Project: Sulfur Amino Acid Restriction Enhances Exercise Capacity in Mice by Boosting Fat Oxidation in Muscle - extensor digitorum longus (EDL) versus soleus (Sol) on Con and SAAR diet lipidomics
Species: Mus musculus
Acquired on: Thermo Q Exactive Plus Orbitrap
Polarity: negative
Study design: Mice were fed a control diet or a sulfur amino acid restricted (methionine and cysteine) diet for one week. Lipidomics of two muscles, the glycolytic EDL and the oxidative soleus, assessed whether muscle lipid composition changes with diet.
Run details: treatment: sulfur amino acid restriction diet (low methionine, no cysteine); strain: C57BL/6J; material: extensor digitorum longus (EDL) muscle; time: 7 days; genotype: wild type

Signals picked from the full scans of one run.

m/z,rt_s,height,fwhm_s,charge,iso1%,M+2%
297.153,392,1.0e7,10,1,19,7
433.208,392,9.1e6,11,1,22,-
311.169,392,7.5e6,8,1,18,10
313.145,392,5.3e6,10,1,22,-
803.392,392,4.2e6,11,1,43,13
431.229,392,2.7e6,17,1,23,-
579.302,392,2.4e6,21,1,34,-
325.184,392,2.1e6,10,-,-,-
279.164,392,2.0e6,8,-,-,-
877.428,392,1.8e6,8,1,38,-
511.276,392,1.6e6,10,-,-,-
325.202,392,1.5e6,47,-,-,-
505.266,393,2.7e6,21,1,24,-
269.176,393,2.5e6,24,-,-,-
765.331,393,2.4e6,8,1,33,39
567.303,393,1.6e6,15,1,40,-
729.355,394,1.1e7,10,1,39,12
209.155,394,5.9e6,10,1,14,-
253.145,394,3.1e6,14,1,19,-
493.266,394,2.5e6,14,1,25,-
417.214,394,1.6e6,22,-,-,-
236.105,394,1.5e6,10,-,-,-
861.433,394,1.5e6,10,1,43,-
537.255,394,1.5e6,10,-,-,-
437.239,394,1.4e6,10,-,-,-
294.179,394,1.3e6,11,-,-,-
637.344,394,1.2e6,19,-,-,-
655.318,396,2.2e7,10,1,32,9
691.295,396,4.8e6,10,1,37,38
787.397,396,3.6e6,10,1,37,-
297.171,396,3.2e6,11,1,17,-
503.250,396,1.6e6,21,1,31,-
219.103,396,1.6e6,10,-,-,-
563.307,396,1.5e6,19,1,33,-
489.271,396,1.5e6,18,-,-,-
499.195,396,1.3e6,11,-,-,-
581.282,397,3.7e7,10,1,29,6
617.259,397,8.9e6,10,1,27,33
713.360,397,8.0e6,10,1,33,9
227.165,397,6.2e6,11,1,15,-
461.204,397,2.2e6,10,-,-,-
635.329,397,1.8e6,19,1,33,-
749.337,397,1.7e6,10,1,35,50
709.365,397,1.5e6,15,1,33,-
463.220,397,1.5e6,12,-,-,-
693.370,397,1.2e6,18,-,-,-
675.301,398,3.3e6,11,1,36,47
475.255,398,3.3e6,17,1,28,-
771.401,398,2.4e6,11,1,35,-
281.176,398,2.4e6,14,-,-,-
637.307,398,1.9e6,17,1,37,-
917.460,398,1.7e6,12,1,50,-
644.277,398,1.6e6,10,-,-,-
711.344,398,1.5e6,14,1,36,-
523.276,398,1.3e6,14,-,-,-
639.324,400,1.3e7,11,1,32,9
477.234,400,1.3e7,14,1,23,-
449.203,400,6.8e6,10,1,20,-
489.235,400,2.3e6,15,-,-,-
519.281,400,1.6e6,18,1,33,-
473.239,400,1.5e6,29,-,-,-
507.245,401,1.8e7,8,1,26,5
565.287,401,1.6e7,12,1,29,6
567.266,401,1.3e7,10,1,29,11
543.221,401,8.9e6,10,1,27,33
373.187,401,4.2e6,11,1,20,-
697.365,401,3.7e6,12,1,36,-
461.240,401,3.2e6,12,1,26,-
843.423,401,3.2e6,12,1,44,-
547.276,401,2.9e6,19,1,32,-
563.272,401,2.6e6,24,1,29,-
570.241,401,2.2e6,10,-,-,-
349.202,401,2.1e6,51,1,24,-
561.292,401,1.8e6,24,1,37,-
517.265,401,1.8e6,17,1,35,-
539.227,401,1.6e6,14,-,-,-
519.245,401,1.4e6,19,-,-,-
901.465,401,1.3e6,14,1,50,-
491.250,403,8.1e6,17,1,24,-
549.292,403,5.8e6,18,1,31,-
623.329,403,5.4e6,17,1,34,-
601.264,403,5.3e6,11,1,28,34
769.387,403,4.7e6,12,1,41,-
307.155,403,3.8e6,11,1,19,-
605.318,403,2.6e6,18,1,32,-
827.428,403,2.4e6,14,1,42,25
535.276,403,2.4e6,26,1,31,-
607.333,403,2.0e6,18,1,37,-
659.308,403,1.8e6,12,1,35,53
531.281,403,1.8e6,19,1,31,-
755.370,403,1.7e6,11,1,40,26
681.370,403,1.6e6,17,1,37,-
697.327,403,1.5e6,12,1,33,-
628.282,403,1.2e6,14,-,-,-
493.229,404,4.3e7,10,1,26,7
527.227,404,4.3e6,18,1,29,28
551.271,404,4.1e6,12,1,28,13
533.261,404,3.0e6,17,1,30,-
753.392,404,2.8e6,17,1,42,-
549.256,404,2.4e6,12,1,31,-
